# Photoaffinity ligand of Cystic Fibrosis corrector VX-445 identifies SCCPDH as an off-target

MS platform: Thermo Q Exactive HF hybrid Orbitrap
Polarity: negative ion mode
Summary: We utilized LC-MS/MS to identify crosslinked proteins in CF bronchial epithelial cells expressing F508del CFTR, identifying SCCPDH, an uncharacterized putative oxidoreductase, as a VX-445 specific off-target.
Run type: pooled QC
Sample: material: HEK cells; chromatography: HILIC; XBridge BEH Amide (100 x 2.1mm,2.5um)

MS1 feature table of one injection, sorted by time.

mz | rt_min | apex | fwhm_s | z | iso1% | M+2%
158.978 | 11.05 | 6.8e4 | 2 | - | - | -
146.961 | 11.06 | 2.1e5 | 2 | - | - | -
118.966 | 11.07 | 5.0e4 | 2 | - | - | -
112.985 | 11.09 | 2.0e5 | 3 | - | - | -
178.948 | 11.09 | 9.7e4 | 2 | - | - | -
175.959 | 11.09 | 1.4e5 | 2 | - | - | -
90.010 | 11.10 | 5.4e4 | 9 | - | - | -
107.025 | 11.10 | 4.7e4 | 4 | - | - | -
160.841 | 11.11 | 2.7e4 | 8 | - | - | -
112.985 | 11.11 | 2.0e5 | 1 | - | - | -
178.948 | 11.11 | 1.1e5 | 3 | 1 | 5 | -
310.880 | 11.11 | 8.1e4 | 12 | - | - | -
564.831 | 11.11 | 5.5e4 | 6 | 1 | 11 | -
440.838 | 11.11 | 5.3e4 | 8 | - | - | -
632.819 | 11.11 | 2.3e4 | 7 | - | - | -
694.789 | 11.11 | 2.2e4 | 5 | - | - | -
164.927 | 11.12 | 5.6e4 | 20 | - | - | -
126.880 | 11.12 | 3.5e4 | 6 | - | - | -
158.978 | 11.12 | 6.0e4 | 2 | - | - | -
170.870 | 11.12 | 2.8e4 | 6 | - | - | -
226.927 | 11.12 | 1.1e5 | 20 | - | - | -
118.966 | 11.12 | 9.5e4 | 4 | - | - | -
146.938 | 11.12 | 6.7e4 | 7 | - | - | -
502.860 | 11.12 | 4.2e4 | 7 | - | - | -
570.797 | 11.12 | 3.6e4 | 7 | - | - | -
162.839 | 11.12 | 2.8e4 | 7 | - | - | -
305.918 | 11.12 | 2.2e4 | 7 | - | - | -
128.877 | 11.12 | 2.1e4 | 6 | - | - | -
170.833 | 11.12 | 2.1e4 | 8 | - | - | -
434.872 | 11.13 | 1.1e5 | 7 | - | - | -
190.928 | 11.13 | 1.0e5 | 10 | - | - | -
372.902 | 11.13 | 4.4e4 | 11 | - | - | -
320.887 | 11.13 | 4.2e4 | 13 | - | - | -
479.832 | 11.13 | 2.1e4 | 3 | - | - | -
208.917 | 11.13 | 4.7e4 | 15 | - | - | -
242.944 | 11.13 | 4.0e4 | 23 | - | - | -
78.959 | 11.14 | 1.8e5 | 2 | - | - | -
190.928 | 11.14 | 9.8e4 | 1 | - | - | -
508.826 | 11.14 | 2.6e4 | 9 | - | - | -
158.978 | 11.15 | 5.9e4 | 4 | - | - | -
